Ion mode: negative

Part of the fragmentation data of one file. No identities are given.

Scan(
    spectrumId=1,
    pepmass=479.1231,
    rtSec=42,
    data=[(55.9965,450),(68.9943,1000),(113.9752,463),(127.1104,599),(220.7627,505),(327.9687,560)]
)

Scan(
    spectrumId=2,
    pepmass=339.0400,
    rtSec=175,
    data=[(95.9348,225),(135.1274,251),(199.0447,286),(216.8682,1000),(230.1489,246),(296.3465,293)]
)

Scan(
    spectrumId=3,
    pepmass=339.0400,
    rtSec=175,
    data=[(71.0735,708),(80.0217,944),(128.8659,755),(137.0596,1000),(229.1694,912)]
)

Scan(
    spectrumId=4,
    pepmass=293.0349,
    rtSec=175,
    data=[(60.5424,691),(64.6856,599),(74.0555,631),(79.7698,663),(80.8500,615),(87.3132,741),(146.2777,699),(158.5074,820),(159.8114,761),(220.7796,1000)]
)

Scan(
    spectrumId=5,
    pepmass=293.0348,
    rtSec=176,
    data=[(64.4584,694),(69.4564,754),(77.6026,715),(96.2392,739),(101.1664,776),(140.4460,785),(142.2900,681),(220.4550,1000),(229.9687,756),(235.0608,992)]
)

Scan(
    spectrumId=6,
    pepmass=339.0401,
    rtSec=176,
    data=[(149.1866,172),(172.0020,194),(216.8778,1000),(303.9121,220),(304.3007,208)]
)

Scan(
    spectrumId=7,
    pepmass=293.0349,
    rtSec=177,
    data=[(95.0112,430),(142.8713,433),(151.0026,1000),(186.8335,480)]
)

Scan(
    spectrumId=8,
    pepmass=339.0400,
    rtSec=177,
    data=[(149.0971,400),(149.1109,425),(216.8678,710),(216.8914,1000)]
)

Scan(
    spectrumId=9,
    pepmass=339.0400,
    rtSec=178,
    data=[(52.9621,303),(59.4598,320),(69.8135,328),(84.5897,303),(89.7635,323),(106.2049,293),(137.0601,515),(214.5261,293),(217.5685,1000)]
)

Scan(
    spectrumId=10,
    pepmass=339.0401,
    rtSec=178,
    data=[(59.0118,289),(122.0355,1000),(175.8273,270),(220.7815,513),(244.7874,260)]
)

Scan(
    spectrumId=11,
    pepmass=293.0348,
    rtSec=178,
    data=[(151.0025,358),(180.1875,241),(215.9266,1000),(215.9506,537),(234.1040,281)]
)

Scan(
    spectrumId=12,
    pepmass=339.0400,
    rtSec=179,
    data=[(50.8778,234),(66.6035,258),(95.1538,258),(144.6849,254),(150.4213,264),(204.7158,280),(217.5614,1000)]
)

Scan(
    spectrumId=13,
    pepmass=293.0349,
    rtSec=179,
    data=[(145.0112,891),(150.0274,942),(162.7965,871),(233.0627,901),(266.0068,1000)]
)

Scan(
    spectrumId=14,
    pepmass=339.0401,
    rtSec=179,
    data=[(53.5491,187),(56.6528,208),(66.1386,212),(71.3902,200),(82.3249,179),(113.1799,193),(122.0362,194),(138.6496,212),(217.5686,1000),(242.4800,263)]
)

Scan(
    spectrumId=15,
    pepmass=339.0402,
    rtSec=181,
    data=[(86.8606,340),(87.6717,345),(89.7997,342),(92.5972,315),(112.9902,388),(118.8612,385),(196.6230,396),(217.5693,1000),(222.8724,375)]
)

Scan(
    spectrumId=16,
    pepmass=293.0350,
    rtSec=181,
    data=[(51.0682,817),(129.0185,955),(181.1264,1000),(260.7193,945)]
)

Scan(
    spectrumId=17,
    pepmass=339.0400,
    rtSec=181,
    data=[(86.1153,744),(111.9404,1000),(165.0024,799),(252.9647,820)]
)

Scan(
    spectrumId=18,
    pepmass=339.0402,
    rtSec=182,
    data=[(51.1520,938),(68.0169,1000)]
)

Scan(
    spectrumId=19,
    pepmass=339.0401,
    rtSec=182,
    data=[(52.0639,901),(53.9863,898),(61.3097,842),(64.1542,818),(79.8149,874),(95.7592,821),(97.4227,867),(102.7853,1000),(104.0078,824)]
)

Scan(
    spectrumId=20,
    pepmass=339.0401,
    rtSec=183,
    data=[(79.5268,587),(94.1431,602),(94.8759,604),(110.2654,610),(135.2882,634),(139.2162,734),(220.4669,1000)]
)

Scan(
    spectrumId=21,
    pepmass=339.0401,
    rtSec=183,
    data=[(80.5961,1000),(127.8170,899),(199.6890,937)]
)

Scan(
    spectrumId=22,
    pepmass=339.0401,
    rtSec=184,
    data=[(174.1799,507),(182.1270,559),(220.7795,1000),(258.3092,559),(292.1771,580)]
)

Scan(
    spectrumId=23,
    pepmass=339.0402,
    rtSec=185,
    data=[(62.0928,639),(65.0738,579),(190.9638,624),(220.7778,1000),(339.0438,840)]
)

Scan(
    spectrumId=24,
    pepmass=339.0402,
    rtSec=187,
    data=[(50.9644,777),(54.7901,777),(65.5908,942),(70.2754,771),(72.8542,852),(89.7567,810),(98.5350,837),(113.4363,847),(144.2134,832),(154.5893,1000)]
)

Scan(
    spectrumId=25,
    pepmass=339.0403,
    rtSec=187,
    data=[(72.2338,725),(77.3736,745),(137.7103,756),(146.2621,808),(155.5941,956),(220.7832,1000),(237.7204,800),(287.5616,728)]
)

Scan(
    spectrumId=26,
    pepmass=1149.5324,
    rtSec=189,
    data=[(107.9686,126),(236.9029,118),(304.2968,333),(573.3767,295),(733.4603,134),(735.4402,841),(779.4243,506),(897.4897,673),(941.4805,1000)]
)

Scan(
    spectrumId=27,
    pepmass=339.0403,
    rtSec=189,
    data=[(54.8952,554),(104.9980,780),(208.0452,687),(220.7873,1000),(301.1511,802),(331.1940,590)]
)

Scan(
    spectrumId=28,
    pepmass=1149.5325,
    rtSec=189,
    data=[(113.9948,206),(198.8500,229),(205.8224,237),(304.2762,1000),(336.8085,245),(397.3910,284),(534.2044,259)]
)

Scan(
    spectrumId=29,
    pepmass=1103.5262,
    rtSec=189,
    data=[(85.0280,1000),(85.0878,194),(101.0225,226),(110.0999,194),(216.9124,456)]
)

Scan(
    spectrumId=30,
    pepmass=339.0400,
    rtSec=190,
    data=[(141.0495,100),(197.1591,107),(220.7769,124),(220.7984,153),(339.0435,1000)]
)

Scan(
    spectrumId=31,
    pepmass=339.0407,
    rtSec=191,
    data=[(57.0125,48),(199.2028,52),(220.7899,78),(339.0442,1000)]
)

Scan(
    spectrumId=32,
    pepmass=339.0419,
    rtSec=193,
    data=[(70.6724,28),(139.3620,30),(140.6110,30),(149.7754,32),(169.6949,33),(220.7933,40),(223.9863,78),(247.6677,37),(339.0443,1000)]
)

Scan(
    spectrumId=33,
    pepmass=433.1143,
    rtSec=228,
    data=[(111.0437,259),(123.0437,77),(141.0543,30),(147.0440,63),(149.0231,33),(151.0020,32),(190.0261,145),(191.0338,1000),(203.0342,32),(279.0868,311)]
)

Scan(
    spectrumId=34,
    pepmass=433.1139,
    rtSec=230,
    data=[(111.0436,110),(141.0543,117),(151.0024,36),(169.0496,38),(191.0339,196),(203.0333,21),(245.0449,31),(251.0556,124),(271.0599,48),(279.0867,1000)]
)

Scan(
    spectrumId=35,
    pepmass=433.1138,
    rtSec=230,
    data=[(111.0437,250),(123.0436,73),(141.0543,41),(147.0438,62),(151.0022,37),(190.0262,135),(191.0338,1000),(203.0336,48),(251.0545,34),(279.0867,305)]
)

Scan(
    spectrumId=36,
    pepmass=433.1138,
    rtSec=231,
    data=[(111.0437,29),(141.0544,110),(169.0500,28),(251.0557,107),(271.0606,93),(279.0867,1000)]
)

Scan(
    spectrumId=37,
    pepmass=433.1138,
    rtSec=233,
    data=[(111.0434,27),(141.0543,96),(215.9274,30),(251.0551,72),(271.0605,168),(279.0868,1000)]
)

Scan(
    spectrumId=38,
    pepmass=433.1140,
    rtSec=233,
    data=[(111.0437,120),(141.0544,129),(151.0017,81),(191.0339,184),(251.0555,55),(271.0602,126),(279.0866,1000)]
)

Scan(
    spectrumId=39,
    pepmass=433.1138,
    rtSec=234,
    data=[(141.0546,108),(215.9392,46),(251.0558,75),(271.0608,247),(279.0869,1000)]
)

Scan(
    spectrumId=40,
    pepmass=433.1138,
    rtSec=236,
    data=[(111.0441,51),(141.0546,117),(215.9160,33),(215.9417,58),(251.0563,54),(271.0609,357),(279.0869,1000),(279.1217,33)]
)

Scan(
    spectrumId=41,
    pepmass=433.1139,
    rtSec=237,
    data=[(86.0037,33),(107.0120,54),(111.0437,268),(119.0488,229),(123.0437,110),(147.0436,36),(151.0025,162),(190.0259,170),(191.0338,1000),(279.0874,350)]
)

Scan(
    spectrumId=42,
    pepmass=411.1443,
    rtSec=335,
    data=[(93.0332,1000),(120.8774,72),(146.9372,78),(199.0751,333),(201.7871,82),(203.0710,298),(211.0758,338),(217.0251,357),(266.8648,65),(317.1155,530)]
)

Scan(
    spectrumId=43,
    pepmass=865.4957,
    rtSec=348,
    data=[(71.0123,952),(84.9241,1000),(145.0524,842),(324.0749,806),(332.9343,920),(500.5967,761),(505.0923,817),(677.8607,830),(765.5786,938)]
)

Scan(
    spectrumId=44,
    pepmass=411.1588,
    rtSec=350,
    data=[(61.9213,72),(93.0331,1000),(199.0754,151),(220.7914,98)]
)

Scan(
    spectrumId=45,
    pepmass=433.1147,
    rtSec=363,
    data=[(118.9644,1000),(135.0438,195),(146.9598,621),(159.0053,209),(191.0348,227),(220.8108,290),(223.7706,176),(298.8157,192)]
)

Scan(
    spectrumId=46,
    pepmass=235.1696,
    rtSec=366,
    data=[(56.9416,817),(81.9962,801),(138.9273,1000),(175.9781,856),(176.8200,777)]
)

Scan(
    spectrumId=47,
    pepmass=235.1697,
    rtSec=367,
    data=[(52.8069,758),(53.2772,791),(53.6249,802),(58.3344,1000),(74.9660,801),(80.2545,860),(102.9546,795),(112.4554,770),(143.5911,819),(175.1292,846)]
)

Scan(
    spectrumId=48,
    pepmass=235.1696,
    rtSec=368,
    data=[(63.6216,773),(63.8983,698),(123.3486,742),(195.2998,786),(205.4432,776),(217.9606,792),(220.8117,1000)]
)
